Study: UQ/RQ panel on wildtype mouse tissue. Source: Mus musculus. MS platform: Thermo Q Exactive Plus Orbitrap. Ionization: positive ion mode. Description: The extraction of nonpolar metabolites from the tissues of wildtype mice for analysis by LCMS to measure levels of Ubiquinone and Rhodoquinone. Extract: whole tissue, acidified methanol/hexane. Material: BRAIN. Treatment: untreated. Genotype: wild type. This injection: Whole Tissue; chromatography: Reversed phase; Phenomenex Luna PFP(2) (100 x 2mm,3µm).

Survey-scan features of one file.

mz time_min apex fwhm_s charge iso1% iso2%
764.502 0.03 1.0e5 2 - - -
764.523 0.06 9.1e4 2 - - -
813.693 0.07 2.3e5 2 - - -
790.626 0.10 2.1e5 2 - - -
813.681 0.11 2.3e5 3 - - -
764.520 0.11 8.9e4 15 - - -
813.694 0.13 2.4e5 1 - - -
813.680 0.14 2.3e5 1 - - -
830.504 0.15 1.0e5 5 - - -
813.680 0.18 2.3e5 4 - - -
774.553 0.23 1.5e5 4 - - -
830.510 0.23 9.4e4 1 1 59 -
815.519 0.24 2.0e5 12 - - -
830.515 0.27 9.1e4 2 1 65 -
813.694 0.28 2.3e5 1 - - -
774.540 0.28 1.5e5 5 - - -
838.630 0.31 9.3e4 1 - - -
774.554 0.32 1.2e5 1 - - -
813.680 0.36 2.3e5 7 - - -
813.693 0.36 2.2e5 1 - - -
774.553 0.36 1.3e5 3 - - -
760.695 0.37 8.0e4 2 - - -
772.575 0.37 7.9e4 4 - - -
813.679 0.39 2.4e5 3 - - -
775.544 0.41 8.1e4 2 - - -
768.660 0.43 1.8e5 1 - - -
772.575 0.44 8.0e4 3 - - -
791.547 0.44 2.1e5 2 - - -
772.581 0.45 8.7e4 1 - - -
748.535 0.46 2.4e5 2 - - -
833.590 0.47 9.2e4 6 - - -
834.607 0.47 6.6e5 4 1 56 -
771.565 0.47 3.9e5 28 - - -
816.681 0.47 8.1e4 4 - - -
731.606 0.48 5.4e6 7 - - -
790.639 0.48 8.5e5 1 - - -
812.621 0.48 4.6e5 4 - - -
838.651 0.48 4.0e5 2 1 52 -
791.633 0.48 1.4e5 2 - - -
760.298 0.48 9.6e4 4 1 59 -
760.809 0.48 8.2e4 5 2 69 -
776.559 0.48 9.5e6 9 1 50 15
744.555 0.48 2.1e6 12 1 46 -
752.559 0.48 1.2e6 9 - - -
813.692 0.48 5.2e5 5 - - -
814.654 0.48 4.7e5 4 1 51 -
774.575 0.48 1.9e5 4 - - -
764.603 0.48 1.6e5 4 - - -
768.262 0.48 1.0e5 22 - - -
830.575 0.48 1.0e5 4 1 60 -
772.588 0.48 8.2e4 2 - - -
928.774 0.48 8.2e4 3 1 60 -
733.620 0.48 5.4e5 7 - - -
815.672 0.48 2.1e5 4 - - -
635.540 0.48 1.6e5 7 1 55 -
893.572 0.48 1.6e5 2 1 55 19
917.571 0.48 1.1e5 1 1 46 -
772.579 0.48 9.3e4 1 - - -
839.630 0.50 9.5e4 3 - - -
815.683 0.51 1.2e5 3 - - -
774.554 0.51 1.3e5 1 - - -
768.661 0.51 1.7e5 2 - - -
776.668 0.51 1.1e5 2 - - -
760.696 0.51 8.0e4 2 - - -
838.546 0.52 2.0e5 3 - - -
815.511 0.52 1.1e5 2 - - -
790.537 0.53 3.9e5 3 - - -
834.530 0.58 8.5e4 2 - - -
909.545 0.59 1.1e5 7 - - -
812.522 0.59 1.5e5 3 - - -
838.537 0.60 2.4e5 5 - - -
815.536 0.60 1.5e5 4 1 46 18
812.605 0.64 1.6e5 16 - - -
727.547 0.64 9.0e4 36 - - -
815.681 0.64 1.0e5 75 - - -
806.576 0.64 2.4e5 6 - - -
748.535 0.64 1.3e5 2 - - -
838.631 0.64 9.4e4 2 - - -
790.630 0.65 2.4e5 15 - - -
768.660 0.65 1.5e5 2 - - -
776.667 0.65 1.1e5 2 - - -
731.605 0.65 2.7e6 66 1 44 -
813.680 0.65 2.3e5 3 - - -
733.619 0.67 3.1e5 93 - - -
814.652 0.67 1.9e5 47 - - -
807.582 0.67 1.1e5 6 - - -
891.658 0.70 1.0e5 3 1 55 -
796.575 0.70 1.6e5 11 - - -
808.590 0.71 3.3e5 8 - - -
832.594 0.71 1.2e5 6 1 57 -
790.516 0.71 6.8e5 4 - - -
756.579 0.71 3.3e5 10 1 47 -
791.535 0.72 4.1e5 57 - - -
812.526 0.72 1.0e5 2 - - -
904.592 0.73 3.7e5 26 1 54 -
909.542 0.73 1.2e5 5 1 61 -
790.540 0.73 5.6e5 1 - - -
832.525 0.73 1.2e5 1 - - -
798.539 0.74 2.4e6 4 - - -
774.526 0.74 2.2e5 6 - - -
